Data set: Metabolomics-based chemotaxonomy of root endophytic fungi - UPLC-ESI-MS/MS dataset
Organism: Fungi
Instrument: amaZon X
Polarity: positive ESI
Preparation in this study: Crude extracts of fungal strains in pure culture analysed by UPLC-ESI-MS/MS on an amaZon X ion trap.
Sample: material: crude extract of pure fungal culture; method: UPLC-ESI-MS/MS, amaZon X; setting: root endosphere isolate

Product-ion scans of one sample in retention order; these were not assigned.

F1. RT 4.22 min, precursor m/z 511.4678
<peaks>
154.084 : 25
249.055 : 27
284.904 : 29
286.020 : 28
305.022 : 21
331.182 : 27
339.145 : 30
361.031 : 29
363.202 : 51
366.022 : 26
377.057 : 39
378.186 : 21
397.810 : 21
405.148 : 30
412.149 : 21
418.866 : 24
441.960 : 45
450.961 : 28
463.838 : 28
465.011 : 33
467.123 : 76
468.126 : 33
476.928 : 27
492.159 : 82
493.101 : 100
494.151 : 26
494.433 : 34
495.102 : 68
</peaks>

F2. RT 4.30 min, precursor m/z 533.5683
<peaks>
171.058 : 10
177.051 : 100
188.902 : 29
189.063 : 34
195.036 : 9
215.097 : 36
221.090 : 20
222.111 : 11
239.060 : 53
259.105 : 12
265.065 : 11
283.025 : 26
284.125 : 10
295.145 : 41
313.180 : 10
317.058 : 9
327.088 : 25
339.114 : 24
340.064 : 15
383.218 : 16
401.194 : 19
427.213 : 35
445.160 : 20
489.235 : 43
490.207 : 12
502.491 : 9
515.297 : 9
516.042 : 9
</peaks>

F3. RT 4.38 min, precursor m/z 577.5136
<peaks>
175.107 : 11
177.067 : 74
189.147 : 13
215.034 : 37
219.069 : 11
221.120 : 42
232.999 : 24
238.757 : 15
239.061 : 23
251.050 : 35
283.130 : 60
295.091 : 56
339.135 : 31
357.177 : 12
371.027 : 16
382.975 : 13
383.300 : 22
401.176 : 16
402.118 : 25
427.193 : 38
471.316 : 20
472.133 : 12
489.232 : 98
533.201 : 100
534.178 : 20
539.866 : 19
559.083 : 15
559.307 : 23
</peaks>

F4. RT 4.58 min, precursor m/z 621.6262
<peaks>
176.975 : 33
207.143 : 19
215.058 : 74
221.002 : 63
239.070 : 100
265.124 : 43
283.180 : 67
295.020 : 33
303.049 : 23
327.111 : 33
339.114 : 24
357.187 : 21
370.964 : 30
371.177 : 21
383.158 : 29
415.266 : 19
427.186 : 69
471.230 : 30
515.171 : 27
533.227 : 51
557.621 : 23
574.991 : 23
577.121 : 31
577.305 : 44
602.988 : 60
603.131 : 34
603.890 : 52
605.190 : 26
</peaks>

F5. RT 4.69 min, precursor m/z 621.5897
<peaks>
177.110 : 51
221.030 : 25
239.039 : 47
283.152 : 47
293.205 : 28
295.096 : 33
306.803 : 26
336.108 : 22
339.134 : 23
350.001 : 27
445.205 : 22
486.022 : 31
489.460 : 27
524.100 : 24
533.169 : 69
559.275 : 21
559.866 : 33
574.000 : 26
574.190 : 22
576.051 : 25
577.239 : 53
584.084 : 34
587.043 : 26
602.133 : 83
603.106 : 100
604.220 : 29
604.940 : 38
605.166 : 22
</peaks>

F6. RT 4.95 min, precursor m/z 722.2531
<peaks>
412.318 : 20
413.321 : 12
414.341 : 3
574.339 : 48
575.297 : 27
576.315 : 12
577.369 : 3
704.402 : 36
705.367 : 14
706.363 : 4
720.379 : 100
</peaks>

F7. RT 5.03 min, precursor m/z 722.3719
<peaks>
396.324 : 3
414.330 : 11
415.308 : 2
558.419 : 3
559.378 : 3
575.347 : 2
576.341 : 31
577.306 : 10
578.294 : 2
704.425 : 100
705.361 : 42
706.325 : 9
720.334 : 6
</peaks>

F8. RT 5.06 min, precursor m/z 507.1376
<peaks>
191.960 : 5
226.949 : 4
243.980 : 3
265.032 : 35
292.988 : 3
344.974 : 4
366.061 : 6
398.055 : 3
406.967 : 3
443.011 : 3
445.084 : 8
459.091 : 5
460.149 : 3
461.073 : 3
461.304 : 5
463.222 : 4
465.182 : 4
469.128 : 8
470.350 : 3
471.215 : 4
472.213 : 4
475.999 : 4
476.162 : 4
487.227 : 12
488.137 : 28
489.214 : 100
490.167 : 53
491.204 : 14
</peaks>

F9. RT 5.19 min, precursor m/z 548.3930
<peaks>
255.041 : 10
295.027 : 11
304.967 : 8
335.095 : 9
367.118 : 9
369.132 : 7
369.985 : 6
414.032 : 14
417.155 : 7
457.087 : 9
485.060 : 9
487.202 : 20
503.032 : 20
505.026 : 8
506.297 : 7
512.146 : 8
513.200 : 10
515.021 : 7
517.194 : 10
517.409 : 7
523.907 : 8
529.220 : 21
530.053 : 24
530.262 : 8
530.968 : 7
531.169 : 16
532.069 : 16
533.213 : 100
</peaks>

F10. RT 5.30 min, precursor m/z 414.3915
<peaks>
183.038 : 10
239.053 : 8
245.063 : 8
250.966 : 100
252.025 : 18
271.104 : 9
271.710 : 12
277.022 : 9
324.173 : 10
343.189 : 15
353.135 : 15
354.136 : 18
361.201 : 9
367.162 : 8
368.258 : 10
369.116 : 11
370.075 : 10
371.098 : 20
371.998 : 8
378.088 : 16
384.174 : 8
395.142 : 24
396.063 : 44
396.263 : 11
397.213 : 19
398.027 : 8
399.291 : 8
403.991 : 10
</peaks>

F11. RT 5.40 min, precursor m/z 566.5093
<peaks>
274.033 : 14
275.040 : 8
276.091 : 12
277.084 : 4
292.072 : 28
293.123 : 8
293.997 : 4
310.094 : 7
404.178 : 4
430.222 : 4
493.901 : 4
512.133 : 39
512.826 : 7
513.125 : 18
513.267 : 4
529.287 : 16
529.735 : 32
530.202 : 100
530.769 : 12
531.174 : 40
532.186 : 5
547.087 : 5
547.374 : 11
548.133 : 80
548.543 : 12
548.974 : 13
549.228 : 12
550.135 : 5
</peaks>

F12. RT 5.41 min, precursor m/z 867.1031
<peaks>
380.200 : 4
394.312 : 4
395.286 : 2
412.303 : 32
413.302 : 6
414.367 : 4
575.394 : 2
576.326 : 3
720.411 : 100
721.372 : 37
722.393 : 34
723.354 : 5
850.407 : 6
</peaks>

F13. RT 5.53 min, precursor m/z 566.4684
<peaks>
274.012 : 22
275.082 : 8
292.062 : 16
293.062 : 10
310.022 : 10
311.059 : 9
477.077 : 6
511.855 : 8
512.238 : 31
513.127 : 24
513.991 : 6
522.063 : 6
528.936 : 7
529.172 : 13
529.536 : 8
530.181 : 98
530.673 : 7
531.184 : 47
532.122 : 10
536.187 : 8
546.706 : 7
547.208 : 39
547.822 : 16
548.164 : 100
548.704 : 11
549.141 : 26
550.159 : 11
557.991 : 6
</peaks>

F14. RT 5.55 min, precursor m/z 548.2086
<peaks>
203.141 : 7
271.083 : 7
274.108 : 15
276.035 : 7
277.137 : 8
283.219 : 11
289.033 : 8
292.046 : 13
293.069 : 11
308.078 : 12
310.129 : 9
428.178 : 8
435.037 : 10
449.117 : 9
484.077 : 9
484.986 : 9
511.240 : 9
512.126 : 44
512.682 : 10
518.136 : 10
528.235 : 11
529.142 : 44
530.194 : 100
530.780 : 8
531.124 : 39
531.930 : 8
532.143 : 8
533.251 : 25
</peaks>

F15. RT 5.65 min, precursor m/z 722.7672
<peaks>
376.294 : 3
378.326 : 60
379.323 : 16
380.333 : 6
381.370 : 3
394.290 : 4
395.327 : 2
396.300 : 31
397.269 : 7
398.260 : 6
414.344 : 32
415.325 : 10
558.323 : 6
574.325 : 2
575.370 : 4
576.316 : 94
577.352 : 34
578.398 : 12
662.199 : 2
702.301 : 5
703.352 : 3
704.411 : 100
705.432 : 46
706.379 : 7
720.404 : 21
720.836 : 2
</peaks>

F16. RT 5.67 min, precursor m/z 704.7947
<peaks>
360.241 : 2
361.149 : 3
363.051 : 3
396.284 : 41
397.342 : 8
558.306 : 100
559.374 : 39
560.330 : 10
</peaks>

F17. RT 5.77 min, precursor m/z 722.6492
<peaks>
253.162 : 4
378.293 : 3
394.262 : 2
396.358 : 5
398.310 : 4
412.281 : 2
414.285 : 6
558.330 : 2
560.423 : 2
576.341 : 17
577.334 : 4
578.292 : 3
704.405 : 100
705.313 : 37
705.475 : 5
706.346 : 9
720.419 : 6
</peaks>

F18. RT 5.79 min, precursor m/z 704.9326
<peaks>
338.242 : 4
362.024 : 3
363.170 : 3
364.293 : 54
365.294 : 25
366.176 : 4
378.326 : 14
379.263 : 34
380.286 : 37
381.282 : 9
382.238 : 4
396.296 : 43
397.206 : 5
398.303 : 43
399.259 : 5
426.304 : 3
526.321 : 9
542.308 : 5
558.331 : 87
559.294 : 37
560.365 : 100
561.301 : 19
603.808 : 3
643.135 : 3
687.173 : 5
688.296 : 17
688.453 : 3
689.280 : 3
</peaks>

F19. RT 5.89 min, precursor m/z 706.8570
<peaks>
380.240 : 5
398.345 : 34
399.307 : 8
560.343 : 100
561.330 : 40
562.391 : 4
</peaks>

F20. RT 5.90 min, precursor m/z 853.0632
<peaks>
380.293 : 3
398.303 : 18
399.383 : 7
560.437 : 5
706.418 : 100
707.401 : 51
708.437 : 15
</peaks>

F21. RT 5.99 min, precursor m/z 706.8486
<peaks>
366.256 : 4
380.330 : 4
398.349 : 32
399.360 : 9
558.352 : 3
560.356 : 100
561.340 : 39
562.310 : 5
704.384 : 11
</peaks>

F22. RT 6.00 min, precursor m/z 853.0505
<peaks>
380.315 : 4
398.327 : 22
399.334 : 4
560.312 : 3
561.341 : 2
706.435 : 100
707.406 : 48
708.416 : 11
850.403 : 2
</peaks>

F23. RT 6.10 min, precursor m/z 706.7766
<peaks>
380.337 : 4
398.290 : 25
399.279 : 8
560.351 : 100
561.417 : 32
562.308 : 6
704.374 : 4
</peaks>

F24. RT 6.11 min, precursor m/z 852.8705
<peaks>
398.343 : 17
399.295 : 4
560.369 : 3
704.494 : 3
705.517 : 2
706.420 : 100
707.388 : 45
708.404 : 12
832.408 : 2
850.452 : 4
</peaks>

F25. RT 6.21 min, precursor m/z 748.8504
<peaks>
366.393 : 2
380.365 : 11
381.361 : 4
398.358 : 43
399.357 : 11
426.340 : 19
427.309 : 7
440.402 : 2
542.338 : 5
543.270 : 2
560.366 : 100
561.346 : 40
562.341 : 7
588.368 : 82
589.341 : 33
590.324 : 10
602.351 : 18
603.298 : 8
614.361 : 3
618.346 : 13
619.380 : 4
688.393 : 72
689.366 : 32
690.367 : 5
</peaks>

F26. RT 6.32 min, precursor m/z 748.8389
<peaks>
367.228 : 4
380.355 : 9
381.241 : 6
398.353 : 59
399.299 : 14
400.246 : 8
426.327 : 24
427.225 : 5
542.408 : 5
544.341 : 4
560.362 : 97
561.325 : 37
562.423 : 13
588.315 : 100
589.307 : 31
589.471 : 5
590.319 : 5
602.331 : 34
603.371 : 13
604.360 : 4
618.327 : 6
662.035 : 4
670.319 : 4
688.418 : 96
689.405 : 31
690.420 : 8
701.920 : 3
746.418 : 8
</peaks>

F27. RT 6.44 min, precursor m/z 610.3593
<peaks>
488.114 : 4
489.109 : 2
490.061 : 4
517.083 : 2
518.066 : 4
530.087 : 4
531.096 : 3
532.054 : 100
533.032 : 29
550.051 : 16
574.057 : 42
575.038 : 26
576.102 : 3
591.129 : 3
591.996 : 37
593.003 : 16
594.049 : 2
</peaks>

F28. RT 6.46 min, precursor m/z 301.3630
<peaks>
143.148 : 3
164.984 : 2
171.034 : 2
184.002 : 3
199.128 : 3
233.879 : 2
239.025 : 14
257.012 : 6
283.053 : 100
284.040 : 13
</peaks>

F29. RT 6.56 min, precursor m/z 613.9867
<peaks>
315.983 : 3
317.024 : 2
318.053 : 2
335.093 : 4
338.978 : 6
354.130 : 4
408.072 : 5
409.032 : 12
420.053 : 11
424.975 : 3
443.068 : 20
444.086 : 4
459.070 : 4
460.040 : 2
461.009 : 80
461.976 : 17
474.962 : 2
477.051 : 7
478.050 : 6
479.041 : 100
480.044 : 13
552.046 : 10
553.077 : 15
554.165 : 3
594.022 : 6
595.048 : 10
596.051 : 4
596.945 : 3
</peaks>

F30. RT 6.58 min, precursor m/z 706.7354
<peaks>
366.310 : 3
380.322 : 7
398.335 : 33
399.329 : 11
560.324 : 100
561.347 : 36
562.354 : 9
689.140 : 3
</peaks>

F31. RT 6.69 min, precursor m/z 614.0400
<peaks>
295.097 : 19
318.128 : 69
319.181 : 13
335.047 : 21
337.074 : 14
341.006 : 17
398.330 : 13
409.074 : 18
443.054 : 15
459.087 : 21
460.067 : 18
461.037 : 93
462.082 : 23
476.996 : 16
479.064 : 87
480.174 : 13
527.215 : 14
552.075 : 100
553.189 : 29
554.174 : 21
576.126 : 13
578.216 : 16
579.127 : 13
594.033 : 86
595.157 : 84
596.201 : 50
597.156 : 34
598.128 : 16
</peaks>

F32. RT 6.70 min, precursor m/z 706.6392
<peaks>
380.283 : 7
398.319 : 32
399.357 : 8
560.354 : 100
561.320 : 39
562.330 : 5
643.241 : 2
688.113 : 3
</peaks>

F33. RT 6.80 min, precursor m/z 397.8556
<peaks>
128.062 : 13
129.165 : 19
130.998 : 12
133.141 : 17
142.075 : 40
143.093 : 40
147.115 : 18
150.092 : 16
157.090 : 51
159.045 : 31
162.060 : 13
164.157 : 44
166.160 : 61
167.074 : 16
171.089 : 20
175.149 : 15
183.085 : 19
197.102 : 18
211.116 : 28
253.146 : 67
254.113 : 17
327.234 : 100
328.256 : 21
380.275 : 24
381.335 : 17
382.227 : 43
383.290 : 56
396.278 : 87
</peaks>

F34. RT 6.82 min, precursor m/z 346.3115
<peaks>
133.116 : 3
135.138 : 2
179.080 : 2
205.181 : 4
219.209 : 3
224.190 : 4
226.147 : 4
237.170 : 3
248.178 : 3
254.199 : 10
255.311 : 2
272.236 : 28
275.215 : 3
276.182 : 4
285.210 : 2
292.298 : 19
293.158 : 8
298.267 : 6
300.273 : 2
308.264 : 15
310.267 : 100
311.180 : 13
326.283 : 37
327.298 : 8
328.262 : 62
329.041 : 4
329.355 : 8
</peaks>

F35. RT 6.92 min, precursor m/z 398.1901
<peaks>
128.155 : 21
129.059 : 41
131.046 : 65
133.078 : 53
142.145 : 22
143.075 : 47
145.032 : 23
147.083 : 39
149.147 : 21
152.178 : 19
157.013 : 65
159.061 : 37
171.116 : 17
173.143 : 29
175.035 : 27
197.057 : 17
204.106 : 35
223.275 : 16
253.177 : 26
279.276 : 18
295.116 : 23
327.259 : 100
343.022 : 17
369.243 : 17
378.165 : 34
382.329 : 33
383.299 : 67
396.236 : 67
</peaks>

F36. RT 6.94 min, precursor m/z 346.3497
<peaks>
212.153 : 2
224.216 : 3
230.208 : 4
242.261 : 6
292.274 : 10
293.262 : 5
310.286 : 100
311.313 : 22
326.287 : 4
328.269 : 75
329.278 : 19
</peaks>

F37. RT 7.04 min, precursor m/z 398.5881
<peaks>
126.153 : 30
131.170 : 30
135.114 : 17
143.047 : 20
157.073 : 100
159.081 : 50
169.060 : 24
183.083 : 21
211.169 : 73
238.164 : 21
253.159 : 31
327.241 : 90
328.169 : 26
353.178 : 20
364.097 : 16
364.423 : 20
365.055 : 25
368.165 : 19
378.348 : 36
378.974 : 33
380.254 : 83
381.018 : 20
381.301 : 18
382.262 : 62
383.201 : 63
383.454 : 21
393.990 : 17
396.290 : 73
</peaks>

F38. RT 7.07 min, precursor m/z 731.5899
<peaks>
509.237 : 3
581.201 : 3
644.283 : 4
667.148 : 3
668.277 : 3
669.197 : 8
669.419 : 6
670.272 : 5
671.297 : 100
672.360 : 25
673.312 : 6
685.460 : 3
686.038 : 2
686.361 : 5
687.224 : 2
693.395 : 3
694.089 : 3
694.243 : 2
697.015 : 4
699.131 : 4
700.101 : 3
701.054 : 3
711.238 : 6
712.198 : 15
712.515 : 2
713.199 : 11
714.257 : 8
715.005 : 10
</peaks>

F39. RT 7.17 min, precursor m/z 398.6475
<peaks>
129.006 : 20
147.182 : 20
157.151 : 39
159.102 : 23
161.083 : 87
171.085 : 23
184.050 : 20
211.235 : 21
219.160 : 21
253.207 : 48
264.143 : 17
277.030 : 23
326.283 : 19
327.261 : 29
328.314 : 32
339.986 : 16
352.264 : 18
364.351 : 36
368.111 : 56
372.107 : 19
379.231 : 73
380.222 : 37
381.281 : 79
382.209 : 100
383.228 : 41
388.184 : 48
389.772 : 30
393.015 : 21
</peaks>

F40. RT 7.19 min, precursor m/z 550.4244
<peaks>
310.307 : 3
334.415 : 7
352.314 : 97
353.321 : 28
369.286 : 3
370.351 : 94
371.307 : 23
386.329 : 6
387.407 : 4
388.321 : 100
389.297 : 16
435.196 : 4
445.192 : 5
446.144 : 4
447.161 : 15
449.192 : 4
489.154 : 5
495.239 : 4
504.210 : 4
506.167 : 5
513.333 : 4
514.246 : 3
515.278 : 4
531.273 : 12
532.297 : 37
532.881 : 11
533.209 : 78
534.208 : 21
</peaks>

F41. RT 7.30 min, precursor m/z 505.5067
<peaks>
223.094 : 2
246.151 : 4
273.256 : 5
291.180 : 3
292.083 : 3
334.056 : 5
335.116 : 4
351.091 : 9
358.152 : 7
358.300 : 3
359.175 : 46
360.208 : 12
377.234 : 65
378.238 : 20
379.288 : 5
443.230 : 2
444.298 : 3
459.264 : 2
460.265 : 100
461.270 : 24
462.222 : 6
486.310 : 28
487.263 : 11
488.225 : 92
489.212 : 34
490.089 : 2
</peaks>

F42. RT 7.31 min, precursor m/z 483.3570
<peaks>
157.017 : 3
185.058 : 5
187.031 : 3
214.081 : 67
215.068 : 16
225.209 : 5
232.088 : 20
270.240 : 5
285.133 : 4
337.298 : 9
355.175 : 4
372.242 : 11
373.393 : 3
395.259 : 4
403.165 : 3
439.181 : 4
446.329 : 3
447.079 : 3
448.225 : 6
450.158 : 4
452.306 : 4
453.147 : 3
454.390 : 3
464.257 : 10
465.229 : 12
466.211 : 100
467.167 : 29
468.193 : 9
</peaks>

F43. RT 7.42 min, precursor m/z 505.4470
<peaks>
228.081 : 12
229.142 : 13
246.140 : 14
279.165 : 6
358.211 : 7
359.220 : 17
377.213 : 31
378.194 : 12
379.213 : 9
436.346 : 6
442.322 : 17
443.193 : 10
444.218 : 8
447.334 : 17
450.273 : 9
451.230 : 7
460.273 : 50
461.273 : 10
462.311 : 9
468.358 : 17
469.212 : 8
470.209 : 8
471.209 : 7
473.138 : 6
486.350 : 84
487.274 : 50
488.216 : 60
489.202 : 100
</peaks>

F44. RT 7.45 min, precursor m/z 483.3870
<peaks>
214.032 : 31
215.081 : 7
232.093 : 14
301.096 : 8
314.198 : 7
370.319 : 5
385.128 : 6
399.209 : 5
406.141 : 5
409.430 : 6
410.221 : 9
411.195 : 5
420.229 : 11
423.120 : 6
424.191 : 5
428.340 : 6
437.194 : 12
438.137 : 5
445.409 : 11
446.268 : 11
447.237 : 9
448.254 : 13
449.221 : 7
450.242 : 5
464.265 : 44
465.273 : 57
466.239 : 100
467.261 : 29
</peaks>

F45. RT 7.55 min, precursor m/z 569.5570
<peaks>
353.182 : 10
354.125 : 4
509.258 : 100
510.239 : 29
511.234 : 7
</peaks>

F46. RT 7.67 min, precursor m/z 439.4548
<peaks>
155.082 : 10
167.056 : 8
207.164 : 5
209.096 : 4
223.153 : 13
224.115 : 7
233.107 : 34
234.120 : 9
237.112 : 14
238.160 : 66
239.174 : 44
241.140 : 7
247.131 : 77
248.137 : 47
249.120 : 29
250.998 : 4
263.110 : 9
265.125 : 99
266.145 : 100
267.160 : 37
291.055 : 5
393.246 : 45
394.297 : 16
395.175 : 5
403.207 : 16
420.238 : 8
421.215 : 11
422.270 : 5
</peaks>

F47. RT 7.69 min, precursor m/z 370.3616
<peaks>
292.266 : 3
308.305 : 3
310.259 : 5
334.329 : 12
350.303 : 27
351.296 : 7
352.319 : 100
353.285 : 9
</peaks>

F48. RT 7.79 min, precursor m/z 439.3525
<peaks>
233.127 : 8
238.113 : 8
239.123 : 7
240.246 : 5
247.135 : 32
248.155 : 19
249.153 : 8
251.067 : 6
252.100 : 5
263.149 : 10
264.075 : 16
265.114 : 50
266.150 : 54
267.108 : 12
274.053 : 6
281.210 : 5
284.143 : 6
377.177 : 5
393.223 : 11
394.168 : 5
395.207 : 6
396.235 : 8
402.113 : 7
403.250 : 14
419.242 : 6
420.240 : 100
421.210 : 49
422.254 : 17
</peaks>

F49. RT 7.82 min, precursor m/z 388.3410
<peaks>
314.277 : 4
326.291 : 6
334.300 : 4
335.291 : 2
352.322 : 100
353.289 : 34
368.337 : 8
370.300 : 78
371.256 : 15
</peaks>

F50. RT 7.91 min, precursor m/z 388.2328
<peaks>
296.329 : 2
314.274 : 21
315.268 : 4
326.292 : 5
334.311 : 3
335.233 : 3
340.245 : 4
350.302 : 8
351.342 : 2
352.319 : 100
353.340 : 29
368.312 : 42
369.322 : 13
370.323 : 84
371.309 : 14
</peaks>

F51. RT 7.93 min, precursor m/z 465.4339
<peaks>
202.983 : 79
265.116 : 10
294.071 : 10
303.166 : 56
321.138 : 20
334.084 : 11
337.184 : 16
343.095 : 11
345.110 : 22
346.178 : 10
367.140 : 13
375.229 : 11
387.360 : 13
392.260 : 19
393.112 : 10
398.240 : 11
405.156 : 70
406.108 : 40
421.258 : 20
429.265 : 31
430.206 : 19
436.211 : 16
437.181 : 18
446.241 : 65
447.278 : 49
448.216 : 100
449.274 : 44
454.522 : 21
</peaks>
